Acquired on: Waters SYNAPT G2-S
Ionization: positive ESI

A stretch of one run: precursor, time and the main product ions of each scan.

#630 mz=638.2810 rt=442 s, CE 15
<pre>
- 110.0723 (88)
- 129.1029 (81)
- 155.0809 (70)
- 298.6913 (61)
- 386.1742 (83)
- 571.3002 (75)
- 571.6354 (70)
- 579.3217 (76)
- 595.5393 (100)
- 596.2642 (65)
- 602.9395 (68)
- 623.0919 (68)
- 625.6763 (97)
- 627.9319 (94)
</pre>

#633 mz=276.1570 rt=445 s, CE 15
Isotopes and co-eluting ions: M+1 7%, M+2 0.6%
<pre>
- 128.0616 (4)
- 147.0374 (5)
- 170.0271 (4)
- 171.0366 (16)
- 171.0490 (4)
- 173.0510 (13)
- 179.0818 (4)
- 190.0782 (7)
- 201.0457 (100)
- 202.0500 (7)
- 202.0743 (5)
- 207.0806 (4)
- 210.8946 (6)
- 247.0719 (4)
</pre>

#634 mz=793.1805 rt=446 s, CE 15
<pre>
- 438.1729 (74)
- 669.5022 (62)
- 669.7240 (57)
- 698.0095 (91)
- 751.1816 (58)
- 762.5662 (65)
- 762.8573 (64)
- 773.4041 (69)
- 773.8599 (62)
- 784.5461 (63)
- 787.3492 (80)
- 787.8429 (56)
- 789.3785 (89)
- 789.7881 (100)
</pre>

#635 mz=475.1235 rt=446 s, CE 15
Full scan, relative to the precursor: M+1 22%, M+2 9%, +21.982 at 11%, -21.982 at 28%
<pre>
- 129.1021 (9)
- 136.0779 (6)
- 151.0877 (5)
- 152.0313 (6)
- 175.1187 (7)
- 194.0414 (5)
- 270.0789 (5)
- 272.1470 (9)
- 297.0469 (9)
- 304.0707 (47)
- 305.0743 (15)
- 402.0920 (5)
- 441.1316 (7)
- 475.1229 (100)
</pre>

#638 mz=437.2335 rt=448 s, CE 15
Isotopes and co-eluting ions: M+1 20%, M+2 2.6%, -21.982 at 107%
<pre>
- 210.1252 (1)
- 341.1241 (1)
- 421.0870 (1)
- 437.2337 (100)
</pre>

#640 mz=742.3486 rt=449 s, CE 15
<pre>
- 567.2890 (51)
- 579.3183 (50)
- 634.9490 (50)
- 650.4449 (49)
- 656.8558 (72)
- 667.5850 (49)
- 698.0327 (54)
- 713.2714 (53)
- 713.9908 (49)
- 715.7563 (73)
- 721.5576 (53)
- 726.9196 (50)
- 739.2314 (69)
- 740.7595 (100)
</pre>

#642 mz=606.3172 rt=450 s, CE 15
<pre>
- 102.0555 (33)
- 115.0882 (21)
- 129.1021 (100)
- 130.0484 (20)
- 165.1045 (20)
- 225.0923 (26)
- 235.1207 (19)
- 338.1656 (19)
- 468.6927 (20)
- 493.2410 (18)
- 539.2121 (22)
- 549.9510 (21)
- 577.2744 (18)
- 593.2711 (20)
</pre>

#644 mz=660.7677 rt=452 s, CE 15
<pre>
- 129.1023 (100)
- 209.0903 (8)
- 213.0856 (12)
- 226.1180 (21)
- 240.1338 (17)
- 585.2496 (8)
- 635.5206 (11)
- 655.5414 (15)
- 655.7407 (31)
- 655.9376 (21)
- 656.1394 (8)
- 658.3385 (10)
- 658.8348 (39)
- 660.7639 (9)
</pre>

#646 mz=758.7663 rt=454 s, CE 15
<pre>
- 110.0727 (77)
- 129.1037 (96)
- 199.0696 (64)
- 226.1156 (65)
- 316.1153 (65)
- 372.1884 (61)
- 497.2857 (61)
- 570.8661 (87)
- 605.9102 (60)
- 658.6857 (60)
- 660.9980 (100)
- 729.3682 (62)
- 747.7585 (91)
- 753.8242 (87)
</pre>

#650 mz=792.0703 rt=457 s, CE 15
<pre>
- 129.1027 (24)
- 213.0859 (4)
- 222.1235 (4)
- 226.1198 (8)
- 240.1350 (5)
- 745.3802 (5)
- 773.8970 (5)
- 774.1450 (5)
- 779.5588 (4)
- 789.2254 (5)
- 789.2422 (4)
- 789.3954 (6)
- 789.4183 (4)
- 792.0693 (100)
</pre>

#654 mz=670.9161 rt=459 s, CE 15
<pre>
- 110.0723 (16)
- 129.1027 (100)
- 185.0921 (24)
- 195.0748 (15)
- 209.0938 (15)
- 452.2224 (15)
- 597.0741 (15)
- 639.0477 (13)
- 651.3976 (14)
- 652.7310 (16)
- 655.7418 (19)
- 656.1494 (27)
- 661.3388 (12)
- 669.3371 (14)
</pre>

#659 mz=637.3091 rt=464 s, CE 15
<pre>
- 110.0723 (33)
- 120.0816 (33)
- 129.0995 (35)
- 129.1040 (59)
- 155.0801 (34)
- 267.1429 (35)
- 421.1613 (33)
- 464.9041 (38)
- 525.2432 (59)
- 584.9216 (34)
- 611.6353 (56)
- 620.8297 (36)
- 624.6189 (59)
- 637.3149 (100)
</pre>

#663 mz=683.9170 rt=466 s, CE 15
<pre>
- 129.1024 (100)
- 130.0513 (36)
- 226.1181 (34)
- 655.5394 (39)
- 655.7437 (39)
- 656.1464 (24)
- 659.3329 (44)
- 661.3463 (21)
- 664.1433 (31)
- 664.6168 (20)
- 671.9048 (27)
- 676.3409 (26)
- 676.3556 (38)
- 677.5502 (21)
</pre>

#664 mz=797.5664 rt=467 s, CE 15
<pre>
- 129.1028 (88)
- 226.1205 (41)
- 433.2072 (56)
- 774.3859 (43)
- 783.5568 (40)
- 783.5710 (35)
- 788.3914 (40)
- 788.7435 (43)
- 788.8860 (52)
- 789.2404 (39)
- 794.5667 (38)
- 794.7242 (53)
- 794.8987 (100)
- 797.5757 (58)
</pre>

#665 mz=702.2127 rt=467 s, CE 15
<pre>
- 129.1025 (100)
- 226.1172 (24)
- 240.1331 (29)
- 652.1410 (25)
- 661.5362 (23)
- 662.3429 (19)
- 673.6508 (27)
- 673.7406 (32)
- 677.3384 (21)
- 682.5370 (19)
- 688.9310 (30)
- 695.4884 (19)
- 696.9166 (20)
- 698.3616 (30)
</pre>

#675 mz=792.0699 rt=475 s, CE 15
<pre>
- 129.1031 (40)
- 213.0870 (6)
- 226.1189 (6)
- 655.5342 (6)
- 720.3751 (7)
- 749.7974 (8)
- 750.7836 (13)
- 770.4374 (6)
- 779.2215 (10)
- 786.8978 (8)
- 789.5768 (8)
- 789.8674 (8)
- 790.4069 (7)
- 792.0694 (100)
</pre>

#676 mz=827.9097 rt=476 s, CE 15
<pre>
- 102.0546 (39)
- 129.1033 (100)
- 226.1190 (38)
- 763.9366 (41)
- 797.6510 (41)
- 805.0974 (46)
- 805.4414 (38)
- 807.8939 (71)
- 810.4174 (70)
- 814.5225 (39)
- 823.3664 (36)
- 825.3991 (38)
- 826.2632 (46)
- 826.2850 (36)
</pre>

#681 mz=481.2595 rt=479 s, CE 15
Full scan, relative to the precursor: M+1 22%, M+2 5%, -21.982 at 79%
<pre>
- 481.2590 (100)
</pre>

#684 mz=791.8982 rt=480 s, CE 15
<pre>
- 129.1022 (81)
- 130.0499 (45)
- 740.4814 (43)
- 740.9545 (49)
- 746.3952 (40)
- 774.7934 (39)
- 776.7158 (41)
- 779.2225 (43)
- 787.8801 (40)
- 789.7748 (42)
- 790.1674 (49)
- 790.2202 (52)
- 790.2371 (82)
- 791.8905 (100)
</pre>

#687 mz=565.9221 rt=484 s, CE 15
<pre>
- 110.0703 (66)
- 120.0818 (55)
- 129.0991 (46)
- 129.1033 (100)
- 136.0778 (49)
- 141.1004 (53)
- 213.0902 (50)
- 325.8442 (45)
- 353.1506 (51)
- 435.7424 (43)
- 441.3100 (48)
- 510.2756 (41)
- 515.7219 (47)
- 552.7988 (45)
</pre>

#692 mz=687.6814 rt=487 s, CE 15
<pre>
- 129.1029 (100)
- 130.0514 (22)
- 239.1462 (17)
- 255.1422 (16)
- 489.1945 (17)
- 578.0860 (25)
- 632.3316 (22)
- 637.4904 (18)
- 639.1093 (22)
- 648.7834 (26)
- 673.5493 (20)
- 677.8141 (20)
- 687.6724 (43)
- 687.6882 (50)
</pre>

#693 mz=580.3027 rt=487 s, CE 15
<pre>
- 110.0710 (63)
- 120.0793 (61)
- 121.0842 (49)
- 129.1026 (86)
- 136.0746 (100)
- 186.1220 (49)
- 213.0870 (46)
- 251.1040 (58)
- 296.1587 (40)
- 311.1321 (58)
- 497.4221 (52)
- 562.2800 (45)
- 574.4815 (43)
- 580.3074 (71)
</pre>

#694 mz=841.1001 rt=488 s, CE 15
<pre>
- 354.1746 (39)
- 417.2150 (100)
- 672.8656 (60)
- 699.3427 (48)
- 708.3752 (67)
- 708.8780 (57)
- 792.4221 (39)
- 792.9279 (53)
- 793.4258 (49)
- 822.9026 (45)
- 824.4467 (83)
- 824.4618 (37)
- 835.4391 (37)
- 838.6881 (37)
</pre>

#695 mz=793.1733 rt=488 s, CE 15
<pre>
- 129.0663 (43)
- 129.1035 (82)
- 136.0742 (46)
- 227.0643 (49)
- 245.0768 (83)
- 316.1095 (84)
- 771.3220 (44)
- 773.0636 (59)
- 775.9548 (58)
- 785.0711 (38)
- 788.3948 (47)
- 789.3857 (100)
- 789.7725 (46)
- 789.9707 (59)
</pre>

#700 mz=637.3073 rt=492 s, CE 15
<pre>
- 110.0707 (28)
- 129.1021 (100)
- 226.1160 (29)
- 226.1217 (25)
- 226.9280 (26)
- 544.2800 (41)
- 618.5544 (27)
- 621.3178 (30)
- 621.6560 (37)
- 631.3115 (35)
- 631.6376 (56)
- 631.6512 (39)
- 631.9749 (36)
- 637.3065 (62)
</pre>

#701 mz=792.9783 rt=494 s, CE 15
<pre>
- 129.1020 (100)
- 159.0787 (46)
- 240.1335 (66)
- 316.1088 (68)
- 316.1159 (48)
- 473.1984 (45)
- 571.4578 (60)
- 723.9706 (74)
- 758.3380 (42)
- 762.3287 (52)
- 765.3616 (40)
- 781.0655 (42)
- 782.0793 (55)
- 791.3710 (48)
</pre>

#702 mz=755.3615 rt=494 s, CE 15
<pre>
- 120.0836 (65)
- 129.1019 (100)
- 141.0660 (62)
- 193.0980 (60)
- 442.2259 (73)
- 558.2028 (58)
- 620.6795 (81)
- 668.3585 (58)
- 669.3134 (65)
- 701.6578 (58)
- 736.8638 (63)
- 743.3533 (75)
- 750.3790 (79)
- 755.3625 (94)
</pre>

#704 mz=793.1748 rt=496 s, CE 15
<pre>
- 129.1021 (100)
- 227.0638 (86)
- 245.0771 (79)
- 268.0916 (49)
- 316.1086 (93)
- 316.1161 (75)
- 685.3303 (50)
- 776.5103 (46)
- 778.7770 (85)
- 781.3568 (60)
- 785.8748 (51)
- 788.4617 (73)
- 788.7219 (58)
- 791.4048 (61)
</pre>

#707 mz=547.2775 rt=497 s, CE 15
<pre>
- 110.0725 (100)
- 115.0866 (76)
- 120.0816 (91)
- 203.0818 (64)
- 224.0714 (57)
- 299.1613 (55)
- 316.1131 (53)
- 343.2036 (83)
- 411.2290 (55)
- 412.7932 (74)
- 468.1778 (67)
- 519.1558 (80)
- 525.7021 (63)
- 535.5775 (61)
</pre>

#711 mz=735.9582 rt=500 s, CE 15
<pre>
- 110.0706 (77)
- 120.0808 (75)
- 129.1014 (92)
- 136.0767 (72)
- 187.0691 (76)
- 226.1546 (81)
- 379.2143 (65)
- 577.0986 (66)
- 582.9810 (66)
- 609.9941 (100)
- 670.3761 (69)
- 697.0630 (63)
- 704.5958 (66)
- 705.9311 (64)
</pre>

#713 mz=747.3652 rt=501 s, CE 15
<pre>
- 129.1006 (44)
- 243.0941 (23)
- 244.1293 (34)
- 356.1693 (34)
- 442.4264 (28)
- 482.6620 (29)
- 629.5997 (37)
- 641.3328 (23)
- 672.7729 (33)
- 697.1068 (34)
- 701.6808 (25)
- 717.2892 (38)
- 747.3543 (53)
- 747.3743 (100)
</pre>

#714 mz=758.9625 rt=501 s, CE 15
<pre>
- 129.1004 (91)
- 553.8101 (53)
- 571.2849 (56)
- 589.8314 (57)
- 591.8064 (54)
- 669.8507 (52)
- 706.1805 (57)
- 710.9641 (100)
- 717.3705 (54)
- 731.3480 (67)
- 736.3981 (82)
- 738.6741 (69)
- 751.3615 (75)
- 755.2686 (78)
</pre>

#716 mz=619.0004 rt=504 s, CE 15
<pre>
- 102.0551 (7)
- 129.0676 (7)
- 136.0773 (7)
- 167.0805 (13)
- 312.7145 (19)
- 499.2633 (7)
- 525.2834 (8)
- 595.2994 (7)
- 601.6475 (9)
- 602.3094 (8)
- 606.5855 (11)
- 613.6550 (9)
- 614.9494 (10)
- 619.0026 (100)
</pre>

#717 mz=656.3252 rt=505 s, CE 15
<pre>
- 110.0719 (89)
- 120.0798 (60)
- 120.0831 (68)
- 129.1010 (74)
- 147.0774 (54)
- 460.7142 (61)
- 555.6238 (46)
- 573.9111 (100)
- 601.7976 (53)
- 605.7965 (65)
- 617.6602 (51)
- 631.1005 (54)
- 635.3500 (55)
- 652.9661 (54)
</pre>

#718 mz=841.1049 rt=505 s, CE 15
<pre>
- 169.1311 (79)
- 417.2186 (73)
- 511.1376 (76)
- 737.2999 (76)
- 762.1638 (100)
- 766.1254 (83)
- 767.9049 (77)
- 809.6968 (70)
- 809.8627 (82)
- 821.5977 (99)
- 824.3365 (95)
- 824.5945 (75)
- 833.5771 (78)
- 839.5602 (87)
</pre>

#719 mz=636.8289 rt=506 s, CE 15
<pre>
- 110.0708 (58)
- 136.0757 (95)
- 155.0781 (61)
- 195.1106 (67)
- 228.0758 (87)
- 349.1905 (58)
- 392.2819 (100)
- 508.2409 (56)
- 588.2250 (72)
- 591.6275 (82)
- 614.9622 (56)
- 617.8017 (79)
- 629.2835 (62)
- 632.4147 (98)
</pre>

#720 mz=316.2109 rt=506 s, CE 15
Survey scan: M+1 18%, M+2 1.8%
<pre>
- 102.0526 (24)
- 104.0513 (31)
- 109.1000 (60)
- 129.0777 (27)
- 144.1019 (61)
- 168.0128 (28)
- 188.1465 (38)
- 211.8457 (25)
- 214.8613 (29)
- 216.9991 (34)
- 238.0874 (31)
- 304.7964 (30)
- 316.2070 (100)
- 316.2140 (83)
</pre>

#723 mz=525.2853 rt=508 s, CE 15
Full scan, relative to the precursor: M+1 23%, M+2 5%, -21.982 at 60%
<pre>
- 525.2857 (100)
</pre>

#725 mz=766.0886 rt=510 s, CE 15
<pre>
- 110.0731 (49)
- 129.1026 (56)
- 307.6639 (42)
- 639.7953 (39)
- 691.9945 (41)
- 726.0894 (41)
- 737.3456 (79)
- 738.4092 (42)
- 738.9155 (72)
- 739.4202 (39)
- 744.6926 (46)
- 756.6411 (40)
- 763.0753 (54)
- 766.0894 (100)
</pre>

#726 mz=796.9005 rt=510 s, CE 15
<pre>
- 110.0719 (5)
- 129.1031 (9)
- 181.0618 (5)
- 199.0704 (5)
- 408.2216 (6)
- 505.2685 (7)
- 505.2808 (8)
- 567.8198 (5)
- 673.3632 (12)
- 781.7259 (10)
- 787.8980 (7)
- 788.3959 (9)
- 791.3773 (5)
- 796.9004 (100)
</pre>

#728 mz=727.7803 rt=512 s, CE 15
<pre>
- 129.1022 (83)
- 600.7516 (51)
- 633.5778 (38)
- 650.1249 (100)
- 655.7816 (48)
- 665.6765 (51)
- 680.9827 (51)
- 683.3232 (65)
- 692.7484 (40)
- 698.8392 (40)
- 700.4777 (40)
- 715.9835 (38)
- 719.9741 (41)
- 725.9575 (75)
</pre>

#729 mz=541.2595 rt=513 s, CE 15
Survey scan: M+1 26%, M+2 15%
<pre>
- 103.0529 (14)
- 129.1007 (20)
- 130.0491 (16)
- 137.0726 (21)
- 181.0640 (16)
- 209.0927 (31)
- 231.0445 (13)
- 277.0634 (16)
- 286.1909 (14)
- 379.8649 (16)
- 437.2504 (14)
- 446.2607 (17)
- 491.7183 (18)
- 541.2556 (100)
</pre>

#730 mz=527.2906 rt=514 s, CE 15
<pre>
- 120.0548 (19)
- 156.1234 (15)
- 171.1122 (15)
- 209.1030 (13)
- 250.1363 (14)
- 270.1507 (14)
- 316.1541 (14)
- 331.8823 (13)
- 356.7014 (14)
- 365.1036 (14)
- 378.2320 (29)
- 410.2125 (16)
- 502.2427 (23)
- 527.2880 (100)
</pre>

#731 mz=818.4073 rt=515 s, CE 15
<pre>
- 110.0720 (78)
- 115.0882 (83)
- 136.0760 (65)
- 155.0810 (59)
- 185.0942 (60)
- 199.1076 (64)
- 227.1031 (56)
- 756.3859 (100)
- 757.0439 (95)
- 757.3752 (83)
- 771.7064 (55)
- 776.6575 (55)
- 798.3867 (78)
- 811.0349 (66)
</pre>

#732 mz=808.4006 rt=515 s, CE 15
<pre>
- 461.0791 (76)
- 483.1902 (49)
- 617.2725 (45)
- 693.5829 (85)
- 698.2960 (55)
- 705.7671 (51)
- 721.2757 (47)
- 744.6550 (45)
- 778.1487 (69)
- 781.8304 (48)
- 784.4160 (46)
- 788.3720 (48)
- 788.6472 (45)
- 808.3987 (100)
</pre>

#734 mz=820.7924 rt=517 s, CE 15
<pre>
- 136.0762 (69)
- 143.0836 (71)
- 185.0900 (100)
- 185.0948 (96)
- 256.1319 (64)
- 746.3701 (54)
- 785.0883 (81)
- 786.5554 (75)
- 798.6088 (91)
- 803.6156 (53)
- 806.3473 (69)
- 807.3297 (56)
- 811.3406 (57)
- 811.6220 (81)
</pre>

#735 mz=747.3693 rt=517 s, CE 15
<pre>
- 102.0558 (41)
- 129.1010 (49)
- 153.1029 (36)
- 197.1298 (55)
- 209.0895 (36)
- 244.1302 (100)
- 341.1838 (86)
- 623.8466 (56)
- 647.3525 (47)
- 661.3366 (38)
- 704.5208 (57)
- 734.4801 (57)
- 739.7734 (60)
- 747.3755 (38)
</pre>

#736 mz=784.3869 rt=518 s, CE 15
<pre>
- 136.0616 (100)
- 183.1495 (51)
- 211.1450 (48)
- 343.2030 (62)
- 348.0673 (50)
- 439.0987 (65)
- 706.8526 (53)
- 743.8771 (77)
- 748.9755 (42)
- 761.8634 (43)
- 767.3881 (63)
- 768.4886 (45)
- 779.5921 (59)
- 784.3857 (59)
</pre>

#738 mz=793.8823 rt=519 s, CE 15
<pre>
- 185.0901 (50)
- 195.1114 (54)
- 553.1867 (49)
- 689.5266 (56)
- 713.3952 (77)
- 738.3871 (51)
- 745.6417 (52)
- 749.0234 (50)
- 756.7728 (70)
- 759.3615 (59)
- 775.1983 (52)
- 775.9368 (100)
- 781.5093 (62)
- 782.8491 (77)
</pre>

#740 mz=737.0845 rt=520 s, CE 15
<pre>
- 115.0876 (21)
- 129.1039 (35)
- 226.1184 (21)
- 266.1548 (21)
- 337.1504 (17)
- 422.6509 (18)
- 552.3095 (22)
- 624.8114 (21)
- 627.4356 (18)
- 663.8525 (33)
- 694.8912 (24)
- 695.4557 (49)
- 724.9001 (17)
- 737.0872 (100)
</pre>

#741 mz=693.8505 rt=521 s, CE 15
<pre>
- 120.0808 (74)
- 129.0628 (54)
- 129.1008 (100)
- 136.0614 (49)
- 181.0993 (52)
- 226.1233 (49)
- 236.1215 (61)
- 426.2371 (51)
- 587.9031 (50)
- 625.8153 (54)
- 632.9219 (56)
- 663.5750 (59)
- 678.2375 (52)
- 691.5599 (62)
</pre>

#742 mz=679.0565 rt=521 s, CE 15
<pre>
- 110.0715 (66)
- 120.0823 (100)
- 183.1451 (45)
- 238.1121 (41)
- 283.1393 (45)
- 303.1314 (37)
- 416.2592 (48)
- 618.2888 (41)
- 632.9824 (38)
- 636.9242 (47)
- 640.3293 (39)
- 651.2734 (47)
- 658.2999 (69)
- 661.5976 (40)
</pre>

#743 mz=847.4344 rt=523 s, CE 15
<pre>
- 129.1028 (100)
- 213.0865 (28)
- 226.1194 (58)
- 537.2959 (20)
- 666.3445 (17)
- 756.5280 (18)
- 766.8997 (22)
- 776.3499 (18)
- 802.3658 (19)
- 803.0540 (20)
- 833.0725 (19)
- 838.8940 (18)
- 839.3871 (34)
- 847.4302 (23)
</pre>

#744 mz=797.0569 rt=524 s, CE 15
<pre>
- 129.1016 (88)
- 197.1280 (59)
- 673.3286 (62)
- 719.3549 (60)
- 720.9865 (58)
- 730.3828 (100)
- 736.8698 (64)
- 749.6938 (82)
- 773.3563 (62)
- 774.1798 (75)
- 788.3997 (73)
- 790.0238 (78)
- 793.3785 (89)
- 794.4515 (74)
</pre>

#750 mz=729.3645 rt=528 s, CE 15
<pre>
- 110.0725 (65)
- 199.0756 (41)
- 244.1260 (45)
- 355.1768 (50)
- 447.1835 (41)
- 547.8823 (39)
- 552.6192 (40)
- 636.2695 (39)
- 636.9092 (59)
- 651.3427 (52)
- 652.1201 (40)
- 693.1010 (100)
- 712.1695 (40)
- 725.6243 (46)
</pre>

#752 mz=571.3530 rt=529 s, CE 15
<pre>
- 110.0733 (2)
- 112.0859 (4)
- 117.8919 (2)
- 185.1639 (3)
- 199.1802 (4)
- 211.1099 (2)
- 215.1108 (8)
- 227.1405 (3)
- 381.9577 (2)
- 499.6087 (2)
- 507.2608 (3)
- 520.3018 (2)
- 558.6216 (2)
- 571.3536 (100)
</pre>

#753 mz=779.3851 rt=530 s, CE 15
<pre>
- 490.2970 (11)
- 619.3301 (16)
- 619.3451 (11)
- 647.3383 (17)
- 648.3397 (7)
- 665.3349 (9)
- 665.3514 (7)
- 690.3688 (11)
- 691.3966 (5)
- 743.9554 (6)
- 762.3527 (15)
- 762.3668 (8)
- 763.3716 (7)
- 779.3849 (100)
</pre>

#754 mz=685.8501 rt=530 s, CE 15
<pre>
- 110.0720 (85)
- 120.0822 (61)
- 129.1018 (68)
- 136.0765 (54)
- 237.1379 (60)
- 450.1519 (51)
- 505.5630 (100)
- 559.8203 (51)
- 605.7819 (46)
- 641.3301 (87)
- 645.0234 (47)
- 654.3012 (54)
- 662.8701 (65)
- 682.0255 (63)
</pre>

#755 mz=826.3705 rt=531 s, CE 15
<pre>
- 110.0708 (100)
- 604.2502 (47)
- 661.1631 (48)
- 697.3353 (50)
- 725.3396 (58)
- 754.6075 (45)
- 759.3632 (79)
- 759.6920 (47)
- 759.7100 (62)
- 797.0799 (50)
- 808.8802 (52)
- 817.2104 (45)
- 818.8985 (59)
- 822.6614 (50)
</pre>

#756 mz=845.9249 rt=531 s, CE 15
<pre>
- 110.0723 (66)
- 129.1019 (60)
- 748.3869 (55)
- 753.3364 (40)
- 794.6995 (39)
- 809.4166 (40)
- 812.1649 (38)
- 821.9098 (36)
- 822.5903 (61)
- 830.2297 (36)
- 840.0510 (40)
- 843.4114 (49)
- 845.9176 (81)
- 845.9344 (100)
</pre>

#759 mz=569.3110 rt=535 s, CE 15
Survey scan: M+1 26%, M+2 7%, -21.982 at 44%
<pre>
- 569.3116 (100)
</pre>

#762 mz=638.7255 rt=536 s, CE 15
<pre>
- 110.0709 (64)
- 129.1035 (49)
- 183.1479 (80)
- 535.4718 (50)
- 554.6580 (35)
- 556.3060 (42)
- 569.3153 (67)
- 570.3129 (37)
- 570.4716 (56)
- 573.8821 (51)
- 574.4893 (38)
- 591.5479 (35)
- 626.0664 (54)
- 638.7253 (100)
</pre>

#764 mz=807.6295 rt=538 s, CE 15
<pre>
- 110.0720 (14)
- 129.1034 (24)
- 746.3767 (19)
- 749.8932 (14)
- 758.0595 (24)
- 764.0883 (17)
- 768.4118 (23)
- 769.5844 (15)
- 783.7937 (16)
- 787.7564 (14)
- 798.1511 (15)
- 804.4294 (20)
- 806.0497 (30)
- 807.6283 (100)
</pre>

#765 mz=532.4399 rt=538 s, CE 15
<pre>
- 110.0710 (57)
- 115.0861 (53)
- 132.0808 (61)
- 156.0769 (57)
- 183.1488 (59)
- 235.0863 (49)
- 308.9566 (57)
- 327.1661 (76)
- 368.1867 (79)
- 451.2110 (46)
- 478.7262 (49)
- 479.0772 (100)
- 504.3666 (44)
- 517.2719 (48)
</pre>

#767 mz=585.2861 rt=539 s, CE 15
<pre>
- 120.0812 (68)
- 129.1032 (100)
- 167.1029 (37)
- 228.1344 (46)
- 243.1090 (47)
- 337.1356 (49)
- 429.1457 (42)
- 434.7282 (36)
- 476.1313 (40)
- 567.5359 (55)
- 579.5855 (47)
- 580.5464 (53)
- 585.2789 (54)
- 585.2906 (43)
</pre>

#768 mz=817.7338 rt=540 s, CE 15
<pre>
- 129.1058 (71)
- 718.3080 (79)
- 742.8705 (74)
- 756.7133 (72)
- 757.0410 (70)
- 783.3776 (77)
- 783.7742 (76)
- 803.3722 (70)
- 807.3663 (76)
- 811.9037 (73)
- 813.3940 (83)
- 813.9694 (100)
- 814.7686 (84)
- 815.0631 (75)
</pre>

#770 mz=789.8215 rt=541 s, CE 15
<pre>
- 136.0742 (28)
- 629.2791 (22)
- 738.8894 (20)
- 740.1130 (20)
- 746.2750 (32)
- 766.2770 (20)
- 770.6530 (23)
- 770.8998 (20)
- 778.5694 (27)
- 781.0714 (36)
- 781.3872 (50)
- 781.4086 (21)
- 786.8083 (21)
- 789.8203 (100)
</pre>

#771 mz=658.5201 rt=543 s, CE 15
<pre>
- 110.0714 (59)
- 129.1041 (54)
- 139.0859 (52)
- 140.0828 (45)
- 183.1512 (52)
- 243.1071 (47)
- 429.2586 (72)
- 451.5033 (54)
- 503.9442 (44)
- 515.7504 (45)
- 589.7905 (52)
- 600.9936 (47)
- 605.6212 (44)
- 622.3455 (100)
</pre>

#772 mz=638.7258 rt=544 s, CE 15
<pre>
- 120.0812 (67)
- 136.0782 (100)
- 143.0837 (66)
- 414.4659 (67)
- 477.7529 (70)
- 490.9305 (63)
- 505.9035 (83)
- 531.8657 (75)
- 585.7202 (63)
- 592.2502 (72)
- 606.0876 (88)
- 617.3049 (66)
- 621.5530 (79)
- 632.2768 (70)
</pre>

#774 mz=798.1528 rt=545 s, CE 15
<pre>
- 126.0567 (55)
- 136.0788 (100)
- 408.1888 (54)
- 472.2276 (75)
- 680.3326 (54)
- 724.6471 (57)
- 731.1805 (100)
- 742.9158 (86)
- 757.1415 (73)
- 774.9607 (54)
- 790.8517 (61)
- 796.1433 (75)
- 796.3684 (55)
- 798.1459 (61)
</pre>

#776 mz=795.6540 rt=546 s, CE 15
<pre>
- 129.1029 (13)
- 367.7951 (11)
- 677.3348 (9)
- 735.8329 (9)
- 766.4025 (11)
- 770.1505 (9)
- 770.9127 (9)
- 771.0337 (10)
- 785.6903 (15)
- 787.6080 (13)
- 790.4175 (12)
- 791.0852 (12)
- 793.0215 (12)
- 795.6584 (100)
</pre>

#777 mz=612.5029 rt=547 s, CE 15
<pre>
- 110.0706 (100)
- 129.1016 (37)
- 231.0435 (34)
- 261.1050 (31)
- 394.2122 (30)
- 439.4930 (42)
- 447.1140 (30)
- 572.0392 (50)
- 573.6492 (36)
- 589.0557 (32)
- 593.6954 (29)
- 600.5817 (37)
- 603.9333 (32)
- 604.0734 (40)
</pre>

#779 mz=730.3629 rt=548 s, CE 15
<pre>
- 120.0795 (75)
- 129.1026 (100)
- 159.0934 (55)
- 181.1004 (54)
- 355.0428 (69)
- 408.1480 (52)
- 644.9351 (72)
- 656.5766 (47)
- 670.0709 (76)
- 706.0704 (50)
- 711.9117 (72)
- 723.3361 (57)
- 730.3544 (52)
- 730.3676 (64)
</pre>

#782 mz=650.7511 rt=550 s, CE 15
<pre>
- 129.0993 (36)
- 129.1032 (100)
- 136.0774 (36)
- 171.0759 (62)
- 358.1645 (45)
- 477.7730 (41)
- 555.9401 (41)
- 568.8069 (37)
- 585.3128 (40)
- 591.3135 (88)
- 593.2847 (40)
- 608.2973 (47)
- 637.7246 (50)
- 646.8176 (39)
</pre>

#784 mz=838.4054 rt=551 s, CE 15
<pre>
- 136.0745 (55)
- 508.6609 (50)
- 751.7007 (47)
- 758.0632 (45)
- 765.7064 (57)
- 785.3833 (46)
- 798.0009 (65)
- 809.9808 (91)
- 812.3812 (63)
- 822.9658 (70)
- 827.1464 (48)
- 829.3866 (84)
- 832.3809 (54)
- 835.7407 (100)
</pre>

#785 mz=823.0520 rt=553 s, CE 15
<pre>
- 110.0730 (46)
- 129.1022 (100)
- 530.7166 (57)
- 611.3141 (47)
- 710.5225 (43)
- 735.3346 (44)
- 743.4208 (54)
- 761.1729 (47)
- 780.1260 (51)
- 794.3518 (53)
- 796.6180 (50)
- 809.6317 (75)
- 820.6031 (44)
- 821.3810 (77)
</pre>

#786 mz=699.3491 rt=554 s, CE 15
<pre>
- 110.0710 (100)
- 136.0777 (47)
- 181.0972 (48)
- 190.1402 (43)
- 499.2423 (45)
- 555.8033 (56)
- 556.3115 (62)
- 557.2984 (53)
- 581.8322 (41)
- 582.5329 (39)
- 602.4916 (53)
- 608.3186 (56)
- 652.2992 (77)
- 690.3176 (43)
</pre>

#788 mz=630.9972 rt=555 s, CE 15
<pre>
- 112.0758 (36)
- 120.0803 (100)
- 129.1008 (99)
- 136.0747 (37)
- 182.1314 (42)
- 209.0908 (68)
- 226.1175 (50)
- 479.5410 (39)
- 488.5100 (47)
- 533.3354 (46)
- 582.3108 (46)
- 624.8158 (41)
- 626.0045 (71)
- 630.9969 (84)
</pre>

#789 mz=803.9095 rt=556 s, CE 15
<pre>
- 120.0828 (31)
- 129.1026 (34)
- 136.0760 (34)
- 226.1164 (27)
- 519.2987 (29)
- 711.9980 (40)
- 749.3043 (42)
- 777.5829 (36)
- 789.3743 (28)
- 790.9201 (28)
- 791.9830 (38)
- 796.1340 (28)
- 802.0966 (38)
- 803.9049 (100)
</pre>

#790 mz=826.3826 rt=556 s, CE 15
<pre>
- 733.9034 (13)
- 772.3477 (14)
- 783.1998 (12)
- 784.6990 (13)
- 787.6637 (25)
- 803.3790 (12)
- 814.7392 (16)
- 817.9669 (14)
- 818.7075 (19)
- 820.9418 (13)
- 821.9127 (12)
- 822.3034 (12)
- 823.5051 (14)
- 826.3920 (100)
</pre>

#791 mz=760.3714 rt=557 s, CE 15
<pre>
- 110.0713 (83)
- 130.0690 (59)
- 136.0759 (60)
- 173.1311 (100)
- 603.2552 (49)
- 722.7325 (56)
- 722.9568 (49)
- 733.3506 (58)
- 734.6187 (48)
- 750.6894 (49)
- 751.3571 (74)
- 751.8250 (48)
- 752.3615 (47)
- 757.4104 (59)
</pre>

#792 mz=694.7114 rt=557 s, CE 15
<pre>
- 112.0858 (50)
- 120.0805 (100)
- 136.0750 (54)
- 183.1495 (52)
- 222.1218 (46)
- 226.1203 (47)
- 235.1089 (87)
- 587.2609 (52)
- 636.5504 (56)
- 647.0535 (49)
- 651.2952 (47)
- 659.3313 (86)
- 672.6097 (54)
- 686.7379 (50)
</pre>

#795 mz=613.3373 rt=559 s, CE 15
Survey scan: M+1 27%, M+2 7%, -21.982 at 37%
<pre>
- 613.3378 (100)
</pre>

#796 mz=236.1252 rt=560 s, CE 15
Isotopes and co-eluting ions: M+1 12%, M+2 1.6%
<pre>
- 132.9059 (6)
- 133.9131 (4)
- 137.0409 (1)
- 144.9604 (3)
- 147.0748 (2)
- 149.9045 (3)
- 150.9115 (3)
- 151.9014 (2)
- 156.8938 (2)
- 167.8968 (3)
- 177.9065 (1)
- 186.8858 (2)
- 194.0518 (1)
- 236.1250 (100)
</pre>

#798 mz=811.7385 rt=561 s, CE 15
<pre>
- 120.0805 (34)
- 129.1020 (55)
- 185.0909 (28)
- 199.1063 (28)
- 240.0986 (40)
- 685.9898 (54)
- 692.5628 (31)
- 747.1082 (32)
- 769.3104 (45)
- 778.3380 (37)
- 796.7505 (29)
- 802.0155 (29)
- 809.1905 (42)
- 811.7489 (100)
</pre>

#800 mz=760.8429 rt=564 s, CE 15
<pre>
- 110.0704 (24)
- 120.0813 (37)
- 167.0806 (13)
- 212.1034 (13)
- 565.2781 (35)
- 565.7729 (15)
- 593.1437 (15)
- 672.3267 (13)
- 702.7625 (15)
- 724.6356 (13)
- 752.3446 (14)
- 754.3951 (18)
- 758.7630 (17)
- 760.8442 (100)
</pre>

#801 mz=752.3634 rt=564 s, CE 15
<pre>
- 110.0716 (50)
- 129.1011 (63)
- 155.0815 (63)
- 595.0690 (59)
- 634.5693 (53)
- 655.1818 (63)
- 676.3319 (54)
- 687.3398 (69)
- 688.3027 (65)
- 723.9097 (59)
- 742.5538 (67)
- 745.3472 (67)
- 748.7444 (54)
- 752.3576 (100)
</pre>

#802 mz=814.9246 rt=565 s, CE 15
<pre>
- 120.0806 (99)
- 129.1052 (66)
- 601.2820 (50)
- 693.6049 (88)
- 714.9142 (56)
- 736.3702 (50)
- 762.3416 (50)
- 770.1212 (93)
- 796.9334 (56)
- 799.0791 (53)
- 806.6504 (65)
- 806.8565 (100)
- 810.0855 (54)
- 811.3586 (54)
</pre>

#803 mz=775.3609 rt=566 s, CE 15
<pre>
- 112.0877 (56)
- 120.0823 (86)
- 480.9468 (81)
- 577.9185 (72)
- 633.4767 (66)
- 700.0252 (65)
- 700.5221 (60)
- 703.3222 (57)
- 716.1304 (66)
- 725.9792 (66)
- 729.5327 (60)
- 748.1205 (68)
- 753.5565 (63)
- 775.3584 (100)
</pre>

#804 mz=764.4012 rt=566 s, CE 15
<pre>
- 129.1039 (75)
- 479.2539 (65)
- 703.7248 (48)
- 705.4733 (73)
- 726.6292 (50)
- 730.7575 (49)
- 751.0469 (57)
- 751.3928 (56)
- 753.2745 (48)
- 757.3856 (100)
- 757.7338 (48)
- 758.3969 (49)
- 761.3479 (81)
- 764.4007 (46)
</pre>

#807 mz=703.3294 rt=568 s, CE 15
<pre>
- 129.1050 (75)
- 130.0486 (100)
- 155.0833 (82)
- 185.0953 (69)
- 237.1332 (65)
- 483.2654 (68)
- 544.2411 (91)
- 629.3525 (84)
- 643.0131 (78)
- 646.3328 (70)
- 669.5273 (65)
- 685.3334 (90)
- 686.7697 (71)
- 703.3378 (73)
</pre>
